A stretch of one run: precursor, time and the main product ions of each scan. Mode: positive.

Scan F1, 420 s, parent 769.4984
strong (>30%): 628.5333
medium (5-30%): 341.3046 342.3083 627.5320
weak (<5%): 339.2887 340.2923 626.5225 630.1778

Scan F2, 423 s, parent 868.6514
strong (>30%): 769.5540 810.5995
medium (5-30%): 184.0731 627.5342 628.5361 808.5109 868.6506
weak (<5%): 765.4644 768.5537

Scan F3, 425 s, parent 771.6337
strong (>30%): 630.5451
medium (5-30%): 184.0735 628.5378 629.5417
weak (<5%): 341.3041 342.3087 343.3123

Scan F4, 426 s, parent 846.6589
strong (>30%): 788.6066
medium (5-30%): 184.0731 787.6017 846.6516
weak (<5%): 185.0762 705.5694

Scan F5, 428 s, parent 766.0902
strong (>30%): 625.5171
medium (5-30%): 164.0066 184.0732 339.2853 580.5358 603.5320 627.5380 628.5274 723.4952
weak (<5%): 629.5401

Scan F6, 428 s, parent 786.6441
strong (>30%): 184.0733
medium (5-30%): 125.0002 184.9635 522.3539 784.0768
weak (<5%): 86.0980 184.8510 185.0706 185.1692 504.3445

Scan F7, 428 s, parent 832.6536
strong (>30%): 774.5982
medium (5-30%): 184.0735 832.6456

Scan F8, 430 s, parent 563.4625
strong (>30%): 209.1147 237.1113 518.4666 563.4686
medium (5-30%): 264.2691 265.2715 283.2871 293.1769 507.4089 528.4383

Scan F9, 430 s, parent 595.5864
strong (>30%): 59.0625 595.5854
medium (5-30%): 537.5351
weak (<5%): 281.2953 282.2791 299.3052 325.2746 340.2934 560.4785 593.6738

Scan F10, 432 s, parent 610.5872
strong (>30%): 610.5861
medium (5-30%): 59.0627 311.2562 312.2628 313.2641 338.2765 339.2800 537.5332 575.4926 593.4995

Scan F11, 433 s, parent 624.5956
strong (>30%): 537.5343 624.6031
medium (5-30%): 281.2954 282.2784 299.3071

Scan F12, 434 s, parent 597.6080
strong (>30%): 59.0623 264.2703 534.5278 562.4896
medium (5-30%): 311.2594 312.2581 326.2771 338.2763 539.5455 552.5328

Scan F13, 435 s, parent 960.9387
strong (>30%): 424.4150 537.5357 960.9428
medium (5-30%): 338.3765
weak (<5%): 281.2930 282.2786 299.3051 382.4041

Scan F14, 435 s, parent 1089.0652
strong (>30%): 537.5352 1089.0635
medium (5-30%): 534.5239 552.5322
weak (<5%): 264.2668 281.2955 282.2787 299.3055

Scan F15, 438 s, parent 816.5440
strong (>30%): 816.5506
medium (5-30%): 184.0728 675.5312 758.5679 773.5046
weak (<5%): 185.0770 617.5438 631.5602 653.5452 757.5121

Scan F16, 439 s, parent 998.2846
strong (>30%): 998.2835
medium (5-30%): 281.0504 341.0172 355.0696 371.1019 429.0875 445.1176 503.1075 963.2518
weak (<5%): 519.1375

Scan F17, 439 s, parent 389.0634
strong (>30%): 195.0361
medium (5-30%): 116.9685 371.0538 389.0642
weak (<5%): 134.9782

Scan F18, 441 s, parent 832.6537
strong (>30%): 774.5991
medium (5-30%): 184.0737 832.6483

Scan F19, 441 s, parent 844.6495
strong (>30%): 786.6006
medium (5-30%): 184.0732 844.6489
weak (<5%): 659.5941 784.5816

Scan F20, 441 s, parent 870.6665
strong (>30%): 812.6138
medium (5-30%): 184.0741 870.6680

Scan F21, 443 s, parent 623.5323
strong (>30%): 59.0623 337.2751 339.2934 588.4955 623.5245
medium (5-30%): 311.2526 338.2773 352.2935 606.4876 606.5206

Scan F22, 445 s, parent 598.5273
strong (>30%): 563.4917 598.5284
medium (5-30%): 311.2575 312.2620 313.2610 326.2771 327.2782 339.2885 340.2929 341.2940

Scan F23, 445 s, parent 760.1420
strong (>30%): 184.0731
weak (<5%): 124.9998 185.0769 579.5371 618.5486 619.5576 758.1404

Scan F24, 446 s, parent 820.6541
strong (>30%): 762.5960
medium (5-30%): 184.0727 679.5637
weak (<5%): 812.6068

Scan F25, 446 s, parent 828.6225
strong (>30%): 828.6282
medium (5-30%): 184.0738 629.5474 770.5688
weak (<5%): 185.0763 341.3022 643.5594 769.4930 799.0742 825.9484

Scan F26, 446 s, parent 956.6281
strong (>30%): 762.5944
medium (5-30%): 184.0726 956.6237

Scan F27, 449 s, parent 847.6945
strong (>30%): 789.6163
medium (5-30%): 184.0741 788.6141
weak (<5%): 185.0761

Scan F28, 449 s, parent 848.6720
strong (>30%): 790.6211
medium (5-30%): 184.0741 789.6168 848.6688
weak (<5%): 185.0771

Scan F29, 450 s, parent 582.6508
strong (>30%): 313.2736 547.4732
medium (5-30%): 265.2714 298.2766 309.2470 311.2606 339.2865 547.5077 565.5406 565.5712

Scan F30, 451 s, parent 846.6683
strong (>30%): 788.6116
medium (5-30%): 184.0733 846.6641

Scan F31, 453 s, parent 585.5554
strong (>30%): 312.2620 313.2740 314.2777 550.4891
medium (5-30%): 285.2430 286.2463 311.2586 339.2894 340.2933 568.5006

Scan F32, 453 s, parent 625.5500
strong (>30%): 59.0628 625.5520
medium (5-30%): 311.2584 327.2830 339.2864 575.5021 590.5123
weak (<5%): 326.2998 341.3015 608.5498

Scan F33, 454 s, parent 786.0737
strong (>30%): 184.0737 644.5678
medium (5-30%): 645.5682
weak (<5%): 124.9995 185.0770 643.5630

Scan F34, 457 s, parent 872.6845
strong (>30%): 814.6288
medium (5-30%): 184.0726 872.6793

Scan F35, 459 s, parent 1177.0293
strong (>30%): 575.5017 584.5256 610.5400
medium (5-30%): 311.2575 313.2727 339.2893 549.4858 593.5141 1177.0281
weak (<5%): 567.4965

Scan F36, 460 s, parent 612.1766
strong (>30%): 312.2620 339.2888 340.2932 341.2957 576.5071 577.5092
medium (5-30%): 311.2585 313.2671 314.2777 338.2773

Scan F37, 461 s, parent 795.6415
strong (>30%): 612.5674 654.5522 736.5554
medium (5-30%): 184.0766 632.5657 653.5378 663.4554 752.5284 793.1169
weak (<5%): 164.0062

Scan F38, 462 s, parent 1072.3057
strong (>30%): 1072.3038
medium (5-30%): 281.0497 355.0687 371.1001 429.0881 445.1184 503.1080 1037.2683
weak (<5%): 341.0154 519.1368

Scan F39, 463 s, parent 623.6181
strong (>30%): 59.0637 623.6159
medium (5-30%): 313.2743 314.2781 565.5638 588.5062
weak (<5%): 299.2597 300.2645 310.3121 606.5176

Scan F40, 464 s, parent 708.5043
strong (>30%): 607.3890 663.4504 708.5101
medium (5-30%): 495.2667 551.3262
weak (<5%): 439.2027

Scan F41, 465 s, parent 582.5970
strong (>30%): 282.2802 310.3115 565.5630
medium (5-30%): 281.2958 299.3068 309.3274 327.3378
weak (<5%): 547.5565 563.7581

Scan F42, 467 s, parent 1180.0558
strong (>30%): 587.5471
medium (5-30%): 563.5012 564.5042 598.5387 599.5443 1180.0508
weak (<5%): 299.2594

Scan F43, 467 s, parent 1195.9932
strong (>30%): 565.5649 603.4937 615.4943 1195.9994
medium (5-30%): 587.5482 588.5510 589.5543 641.5059

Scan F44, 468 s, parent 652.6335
strong (>30%): 565.5650 652.6335
medium (5-30%): 281.2948 282.2785 299.3067 309.3272 310.3111 327.3362

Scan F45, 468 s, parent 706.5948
strong (>30%): 88.0764 100.1133 184.0754 565.5565
medium (5-30%): 83.0872 439.2050 495.2607 551.3243 607.3887 646.4898

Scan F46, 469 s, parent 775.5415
strong (>30%): 184.0735 195.0364
medium (5-30%): 185.0761 634.5858
weak (<5%): 116.9681 124.9995 565.5651 773.0992

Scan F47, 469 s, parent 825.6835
strong (>30%): 825.6772
medium (5-30%): 184.0735 684.5976
weak (<5%): 195.0361 620.5712 642.5516 683.5994 766.5414 807.6691 823.0414

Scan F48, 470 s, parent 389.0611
strong (>30%): 195.0365
medium (5-30%): 116.9682 371.0545 389.0634
weak (<5%): 134.9785

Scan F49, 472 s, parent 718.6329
strong (>30%): 100.1128 718.6279
medium (5-30%): 184.0735 577.5148
weak (<5%): 83.0870 320.1959 524.5749 603.5280 658.4769 716.2262

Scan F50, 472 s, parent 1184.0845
strong (>30%): 565.5654 603.4936
medium (5-30%): 615.4940
weak (<5%): 587.5540 588.5435 589.5622

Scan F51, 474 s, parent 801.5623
strong (>30%): 184.0737 195.0365
medium (5-30%): 185.0770 660.5907 801.5573
weak (<5%): 116.9683 186.0777 237.0829 783.6627 799.0906

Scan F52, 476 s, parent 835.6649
strong (>30%): 835.6599
medium (5-30%): 641.5083 652.5975 776.5899
weak (<5%): 217.0183 832.9882

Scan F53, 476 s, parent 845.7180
strong (>30%): 787.6649
medium (5-30%): 184.0742 652.6021 776.5939 787.5978 845.7140
weak (<5%): 835.6642

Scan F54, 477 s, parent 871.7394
strong (>30%): 813.6804
medium (5-30%): 184.0731 871.7336
weak (<5%): 811.6520

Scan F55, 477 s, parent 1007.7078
strong (>30%): 813.6813
medium (5-30%): 184.0732 1007.7057

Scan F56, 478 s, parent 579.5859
strong (>30%): 310.3113 579.5779
medium (5-30%): 295.3095 296.2935 309.3278 313.3202 327.3392
weak (<5%): 323.3403 324.3257 577.6784

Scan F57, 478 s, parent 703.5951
strong (>30%): 703.5856
medium (5-30%): 59.0628 184.0732
weak (<5%): 124.9976 195.0292 562.5339 618.4991 668.5230 668.5646 701.3029

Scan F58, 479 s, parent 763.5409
strong (>30%): 184.0736 195.0355
medium (5-30%): 185.0760 186.0784
weak (<5%): 116.9687 578.5214

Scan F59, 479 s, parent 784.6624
strong (>30%): 184.0729 604.5983 766.6506
medium (5-30%): 264.2681 586.5899 643.5725 725.5055 784.6616
weak (<5%): 601.5189 622.6089

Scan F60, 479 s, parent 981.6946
strong (>30%): 787.6649
medium (5-30%): 184.0730 787.5988 981.6946
weak (<5%): 786.5864

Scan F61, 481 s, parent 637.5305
strong (>30%): 313.2735 314.2774 602.5213 620.5312
medium (5-30%): 271.2417 289.2531 290.2557 342.3083 363.2889 364.2928

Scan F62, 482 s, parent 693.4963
strong (>30%): 321.2110 633.4757
medium (5-30%): 295.1946 339.2189 377.2349 576.5701
weak (<5%): 573.4593 578.5240 594.5840 651.5058

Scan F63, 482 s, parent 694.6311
strong (>30%): 100.1135 579.5315 694.6330
medium (5-30%): 634.4796
weak (<5%): 55.0571 83.0873 321.2109 322.2138 577.5716

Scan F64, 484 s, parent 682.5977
strong (>30%): 682.5934
medium (5-30%): 88.0772 100.1127 339.2912 647.5522 665.4518
weak (<5%): 59.0625 497.2690 603.5346 664.6289

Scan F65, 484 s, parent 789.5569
strong (>30%): 184.0744 195.0370
medium (5-30%): 185.0771 648.5987
weak (<5%): 116.9685 186.0787 789.5455

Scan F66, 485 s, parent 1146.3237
strong (>30%): 1146.3231
medium (5-30%): 355.0699 371.1021 429.0887 445.1207 1111.2871
weak (<5%): 281.0504 341.0192 503.1067 519.1387

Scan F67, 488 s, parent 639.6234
strong (>30%): 339.2878 340.2915 604.5328
medium (5-30%): 265.2527 266.2562 603.5332 606.1470 622.5452
weak (<5%): 313.2737 602.6011

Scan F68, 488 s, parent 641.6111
strong (>30%): 340.2930 341.2960 606.5418
medium (5-30%): 339.2895 342.2988 604.5356 605.5368 624.5521

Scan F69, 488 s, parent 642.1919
strong (>30%): 340.2915 341.2961 342.2982 606.5437 607.5454
medium (5-30%): 339.2886 343.3027 604.5308 605.5344 624.5543

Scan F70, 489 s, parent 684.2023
strong (>30%): 429.0880 684.2019
medium (5-30%): 221.0829 341.0174 355.0693
weak (<5%): 207.0316 266.9983 281.0516 359.0294 400.9849

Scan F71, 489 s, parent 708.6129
strong (>30%): 88.0770 708.6161
medium (5-30%): 100.1127
weak (<5%): 83.0876 310.2088 321.2102 322.2175 339.2887 603.5844 648.4976

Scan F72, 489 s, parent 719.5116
strong (>30%): 321.2091 659.4879 719.5135
medium (5-30%): 339.2213 602.5829
weak (<5%): 184.0721 262.2527 377.2392 578.5203 620.6006

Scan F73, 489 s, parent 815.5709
strong (>30%): 184.0735 195.0361
medium (5-30%): 116.9683 185.0765

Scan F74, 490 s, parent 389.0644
strong (>30%): 195.0367
medium (5-30%): 116.9686 371.0547 389.0640
weak (<5%): 134.9790 152.9900

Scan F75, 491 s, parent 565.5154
strong (>30%): 565.5175
medium (5-30%): 195.0359 282.2799 310.3095 371.0539
weak (<5%): 299.3061 309.3249 310.9941 327.3358 329.0082

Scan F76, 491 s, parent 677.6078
strong (>30%): 339.2891 340.2934 377.3049 378.3079 642.5511 660.5623
medium (5-30%): 285.2575 286.2619 303.2677 304.2712

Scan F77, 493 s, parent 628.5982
strong (>30%): 593.5400 628.5893
medium (5-30%): 262.2532 327.2884 328.2923 329.2953 339.2899 340.2922 341.2961 611.5530

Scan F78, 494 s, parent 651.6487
strong (>30%): 651.6471
medium (5-30%): 59.0632 327.2898 328.2922 341.3057 342.3092 593.5974 616.5368 634.5478
weak (<5%): 350.2771

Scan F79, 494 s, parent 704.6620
strong (>30%): 704.6658
medium (5-30%): 59.0629 184.0729 339.2896 365.3035 629.5524
weak (<5%): 111.0918 628.6057 631.5219 687.5845

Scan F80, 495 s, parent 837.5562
strong (>30%): 643.5253 778.6071 837.5592
medium (5-30%): 217.0180 654.6166
weak (<5%): 184.0719 653.6002 777.5710 777.6037

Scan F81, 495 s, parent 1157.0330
strong (>30%): 475.4146 548.5041 591.5341 626.5715
medium (5-30%): 327.2895 339.2901 419.3518 531.4784 609.5450 1157.0364

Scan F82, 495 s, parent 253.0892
strong (>30%): 59.0634 116.9684 195.0367
medium (5-30%): 134.9787 253.0897
weak (<5%): 88.9366 114.9532 152.9865

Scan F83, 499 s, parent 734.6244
strong (>30%): 100.1132 184.0742 617.6041
medium (5-30%): 88.0772 250.2542 593.5780 599.5942 616.6005 635.6136 674.5031

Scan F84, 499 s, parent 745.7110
strong (>30%): 604.5374 628.6018 646.6102 685.5013
medium (5-30%): 262.2532 347.2251 373.2448 551.5915 610.5848 745.7120

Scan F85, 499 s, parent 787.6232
strong (>30%): 195.0368 787.6243
medium (5-30%): 184.0741 593.5975
weak (<5%): 116.9686 185.0769

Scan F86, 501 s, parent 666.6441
strong (>30%): 631.5549 649.5653
medium (5-30%): 311.2945 339.2884 340.2929 341.2964 342.3083 366.3092 367.3107 648.6238

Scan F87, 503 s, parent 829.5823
strong (>30%): 184.0734 195.0361
medium (5-30%): 116.9687 185.0768
weak (<5%): 196.0407 237.0829 794.6863 811.6831

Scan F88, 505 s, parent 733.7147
strong (>30%): 184.0730 616.6015
medium (5-30%): 59.0635 185.0767 262.2517 598.5881 634.6129 673.5073 733.7103
weak (<5%): 592.5316

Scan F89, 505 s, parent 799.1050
strong (>30%): 217.0179 411.0457 605.0750
medium (5-30%): 799.1015
weak (<5%): 184.0735 393.0401 587.0598

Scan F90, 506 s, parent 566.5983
strong (>30%): 508.5445 566.5901
medium (5-30%): 59.0632 195.0369 372.0563
weak (<5%): 196.0395 268.9554 283.2801 311.3116 549.5120

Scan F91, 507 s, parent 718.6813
strong (>30%): 184.0734 577.5179 603.5405 645.5526 701.5989
medium (5-30%): 59.0619 339.2954 365.3041 366.3017 683.5840

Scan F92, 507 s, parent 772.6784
strong (>30%): 772.6776
medium (5-30%): 100.1121 184.0731 631.5614
weak (<5%): 373.2430 430.2560 629.5561 668.5217 671.5655 712.5301

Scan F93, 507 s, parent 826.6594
strong (>30%): 685.6105 826.6590
medium (5-30%): 184.0728
weak (<5%): 397.3672 467.3727 493.3900 577.5129 791.6769 808.6830 815.6902

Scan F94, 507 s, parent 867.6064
strong (>30%): 195.0360
medium (5-30%): 184.0734 673.5500 673.5805 782.5709 809.6285 834.6532
weak (<5%): 116.9698 580.5405 673.6298

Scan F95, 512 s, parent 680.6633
strong (>30%): 680.6641
medium (5-30%): 59.0628 381.2991 603.5327 607.3918 645.5739 663.4517 663.5788
weak (<5%): 551.3333 604.5997

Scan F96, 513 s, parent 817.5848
strong (>30%): 184.0736 195.0365
medium (5-30%): 116.9681 185.0764 817.5811
weak (<5%): 186.0784 196.0400 676.6324 799.6947

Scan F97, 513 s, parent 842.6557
strong (>30%): 195.0361
medium (5-30%): 116.9683 184.0733 630.6172
weak (<5%): 185.0762

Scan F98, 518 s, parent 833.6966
strong (>30%): 833.6897
medium (5-30%): 184.0740 195.0370 671.5569 773.5458
weak (<5%): 59.0630 196.0388 775.6040 815.6885 829.7300

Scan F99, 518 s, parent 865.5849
strong (>30%): 217.0173 671.5566 671.6071 865.5880
medium (5-30%): 670.6124
weak (<5%): 806.6288

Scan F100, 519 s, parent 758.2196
strong (>30%): 758.2192
medium (5-30%): 281.0518 341.0194 355.0717 429.0896 503.1081
weak (<5%): 147.0659 184.0729 221.0846 415.0384

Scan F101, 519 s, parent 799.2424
strong (>30%): 217.0184 411.0469 605.0740
medium (5-30%): 587.0647 799.2486
weak (<5%): 393.0361

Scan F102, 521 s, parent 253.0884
strong (>30%): 59.0632 116.9685 195.0369
medium (5-30%): 134.9787 253.0900
weak (<5%): 88.9375 114.9533 152.9901

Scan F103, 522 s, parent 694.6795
strong (>30%): 579.5347 659.5834 694.6773
medium (5-30%): 59.0627 340.2934 341.2943 394.3414 395.3405 676.6540 677.5901

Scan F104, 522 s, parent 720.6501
strong (>30%): 621.6266
medium (5-30%): 59.0629 310.3099 327.3397 337.3588 338.3425 355.3689 579.5321 644.6311
weak (<5%): 309.3237

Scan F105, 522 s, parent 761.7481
strong (>30%): 184.0731 644.6312
medium (5-30%): 185.0768 264.2700 278.2843 626.6212 662.6403 761.7536
weak (<5%): 296.2971

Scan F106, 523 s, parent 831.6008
strong (>30%): 184.0732 195.0359
medium (5-30%): 116.9692 185.0758 196.0394
weak (<5%): 186.0784 619.6232 690.6435 813.7017

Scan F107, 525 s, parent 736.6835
strong (>30%): 619.6183
medium (5-30%): 100.1124 250.2509 264.2662 265.2722 601.6056 618.6177 631.6165 637.6312
weak (<5%): 701.5769

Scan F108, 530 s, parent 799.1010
strong (>30%): 217.0182 411.0465 605.0756
medium (5-30%): 587.0660 799.1043
weak (<5%): 393.0359

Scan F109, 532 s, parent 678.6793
strong (>30%): 660.6554 678.6796
medium (5-30%): 59.0631 279.2846 292.2978 293.3046 383.3347 580.5293 642.6476
weak (<5%): 661.4630

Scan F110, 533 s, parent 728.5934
strong (>30%): 383.3298 728.5885
medium (5-30%): 365.3179 643.5270
weak (<5%): 175.1469 197.0800 575.5008 669.4778 693.5732 711.5697

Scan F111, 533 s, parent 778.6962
strong (>30%): 743.6328
medium (5-30%): 100.1129 221.0479 339.2895 473.3285 479.4060 593.5465 725.6035 761.6363
weak (<5%): 237.0418

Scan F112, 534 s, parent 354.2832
strong (>30%): 103.0752 175.1345 354.2865
medium (5-30%): 59.0520 87.0462 101.0993 233.9862
weak (<5%): 195.0337 291.2626 337.2989

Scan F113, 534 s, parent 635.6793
strong (>30%): 536.5756
medium (5-30%): 100.1134
weak (<5%): 617.6339

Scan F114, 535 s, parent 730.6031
strong (>30%): 195.0363 536.5754 730.6074
medium (5-30%): 116.9683
weak (<5%): 134.9784 184.0759 367.3345 385.3507 648.5571 672.6207

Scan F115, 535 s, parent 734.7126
strong (>30%): 734.7122
medium (5-30%): 59.0628 184.0736 658.6501
weak (<5%): 292.3000 380.3915 635.6415 674.5804 676.6514 732.3555

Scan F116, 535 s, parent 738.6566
strong (>30%): 633.6343 651.6454 738.6555
medium (5-30%): 88.0765 264.2687 265.2724 615.6157 632.6349 703.5825
weak (<5%): 650.6291

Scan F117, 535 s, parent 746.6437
strong (>30%): 184.0730 605.5441 746.6458
medium (5-30%): 423.3618 552.5886 673.6320 711.6266 729.5546 729.6240 729.6528

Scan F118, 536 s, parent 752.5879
strong (>30%): 635.6463 752.5874
medium (5-30%): 100.1133 217.0186 264.2701 265.2704 558.5540 633.6331 634.6418 653.6548

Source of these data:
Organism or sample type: Homo sapiens
Strain: Huh-7
Method: positive mode QTOF
Material: cultured liver cells
Project: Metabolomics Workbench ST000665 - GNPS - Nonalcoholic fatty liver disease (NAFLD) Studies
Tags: Metabolomics Workbench, ST000665, MS analysis
Accession: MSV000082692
